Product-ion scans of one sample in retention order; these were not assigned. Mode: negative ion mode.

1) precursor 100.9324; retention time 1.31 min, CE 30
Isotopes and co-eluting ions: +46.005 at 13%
Peak m/z & RA \\
100.932 & 999 \\
73.028 & 64 \\
72.992 & 27 \\
59.012 & 56 \\
57.033 & 15 \\

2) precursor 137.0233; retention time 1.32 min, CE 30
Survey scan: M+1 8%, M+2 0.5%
Peak m/z & RA \\
137.023 & 287 \\
93.033 & 999 \\

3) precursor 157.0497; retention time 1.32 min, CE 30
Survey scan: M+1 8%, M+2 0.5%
Peak m/z & RA \\
157.050 & 149 \\
113.060 & 999 \\

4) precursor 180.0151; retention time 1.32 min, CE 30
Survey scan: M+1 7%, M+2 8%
Peak m/z & RA \\
144.871 & 292 \\
136.076 & 135 \\
136.039 & 999 \\
63.961 & 179 \\

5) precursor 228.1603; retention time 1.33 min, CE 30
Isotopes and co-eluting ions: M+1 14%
Peak m/z & RA \\
228.160 & 999 \\
211.157 & 5 \\
211.134 & 233 \\
210.150 & 38 \\
184.170 & 14 \\
167.143 & 140 \\
126.952 & 12 \\
126.904 & 16 \\
57.039 & 9 \\

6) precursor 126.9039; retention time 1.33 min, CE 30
Peak m/z & RA \\
126.904 & 999 \\
80.964 & 149 \\
79.956 & 138 \\
63.961 & 14 \\

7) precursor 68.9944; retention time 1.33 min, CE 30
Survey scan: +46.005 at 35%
Peak m/z & RA \\
68.994 & 999 \\

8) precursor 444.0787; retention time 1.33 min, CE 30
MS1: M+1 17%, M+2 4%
Peak m/z & RA \\
61.987 & 999 \\

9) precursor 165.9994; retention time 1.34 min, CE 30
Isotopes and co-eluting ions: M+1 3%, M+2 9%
Peak m/z & RA \\
165.999 & 12 \\
122.059 & 17 \\
122.032 & 999 \\
121.029 & 131 \\
116.016 & 39 \\
63.961 & 52 \\

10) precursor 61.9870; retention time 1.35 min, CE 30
Peak m/z & RA \\
61.987 & 999 \\

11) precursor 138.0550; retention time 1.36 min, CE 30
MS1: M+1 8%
Peak m/z & RA \\
138.055 & 952 \\
123.031 & 999 \\
95.049 & 23 \\
56.900 & 21 \\
50.059 & 20 \\

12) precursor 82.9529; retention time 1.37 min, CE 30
Peak m/z & RA \\
82.953 & 999 \\
66.958 & 70 \\

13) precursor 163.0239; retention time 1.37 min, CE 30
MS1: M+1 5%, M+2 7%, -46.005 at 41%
Peak m/z & RA \\
51.953 & 999 \\

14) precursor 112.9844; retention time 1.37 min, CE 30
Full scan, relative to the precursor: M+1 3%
Peak m/z & RA \\
112.985 & 40 \\
72.992 & 10 \\
68.994 & 999 \\

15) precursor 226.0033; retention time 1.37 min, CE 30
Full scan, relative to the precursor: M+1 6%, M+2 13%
Peak m/z & RA \\
226.004 & 999 \\
189.924 & 40 \\
63.961 & 917 \\
57.974 & 371 \\

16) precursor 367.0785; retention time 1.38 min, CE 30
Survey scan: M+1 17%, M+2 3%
Peak m/z & RA \\
216.453 & 11 \\
61.987 & 999 \\

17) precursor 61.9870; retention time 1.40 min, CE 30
Peak m/z & RA \\
61.987 & 999 \\

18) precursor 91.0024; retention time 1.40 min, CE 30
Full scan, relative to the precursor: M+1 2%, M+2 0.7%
Peak m/z & RA \\
86.947 & 911 \\
65.736 & 999 \\
61.566 & 829 \\

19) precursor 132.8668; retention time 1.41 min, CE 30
Peak m/z & RA \\
132.867 & 999 \\
115.003 & 9 \\
71.013 & 12 \\

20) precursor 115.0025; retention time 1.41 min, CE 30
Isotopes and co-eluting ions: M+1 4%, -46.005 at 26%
Peak m/z & RA \\
115.002 & 164 \\
71.013 & 999 \\
57.919 & 110 \\

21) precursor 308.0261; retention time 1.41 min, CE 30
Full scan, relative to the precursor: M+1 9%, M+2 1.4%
Peak m/z & RA \\
245.030 & 25 \\
183.030 & 25 \\
61.987 & 999 \\

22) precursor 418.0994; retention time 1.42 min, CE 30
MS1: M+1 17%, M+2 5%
Peak m/z & RA \\
216.792 & 20 \\
61.987 & 999 \\

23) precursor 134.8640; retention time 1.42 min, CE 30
Peak m/z & RA \\
134.893 & 69 \\
134.864 & 999 \\

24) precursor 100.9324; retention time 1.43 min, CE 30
Peak m/z & RA \\
100.932 & 999 \\
73.028 & 390 \\
72.991 & 30 \\
71.012 & 44 \\
59.013 & 232 \\

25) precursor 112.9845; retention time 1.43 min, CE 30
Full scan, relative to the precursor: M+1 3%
Peak m/z & RA \\
112.985 & 31 \\
106.968 & 20 \\
72.992 & 28 \\
68.994 & 999 \\

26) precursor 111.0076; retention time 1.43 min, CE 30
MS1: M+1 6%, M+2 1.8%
Peak m/z & RA \\
111.008 & 584 \\
83.013 & 999 \\
78.050 & 83 \\
68.087 & 85 \\
55.018 & 192 \\

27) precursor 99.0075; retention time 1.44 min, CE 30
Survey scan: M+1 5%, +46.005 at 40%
Peak m/z & RA \\
99.008 & 243 \\
71.013 & 999 \\

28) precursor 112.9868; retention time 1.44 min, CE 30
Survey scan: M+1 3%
Peak m/z & RA \\
112.985 & 22 \\
85.028 & 30 \\
76.298 & 22 \\
68.994 & 999 \\
57.502 & 18 \\

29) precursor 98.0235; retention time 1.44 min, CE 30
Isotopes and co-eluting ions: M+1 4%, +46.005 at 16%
Peak m/z & RA \\
98.024 & 999 \\
57.004 & 76 \\

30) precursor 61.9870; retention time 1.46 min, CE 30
Peak m/z & RA \\
61.987 & 999 \\

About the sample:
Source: Arabidopsis thaliana
Instrument: Thermo Q Exactive HF hybrid Orbitrap
Method: HILIC amide, negative mode
Material: plant tissue
Data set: Arabidopsis Nit1 knockout metabolomics
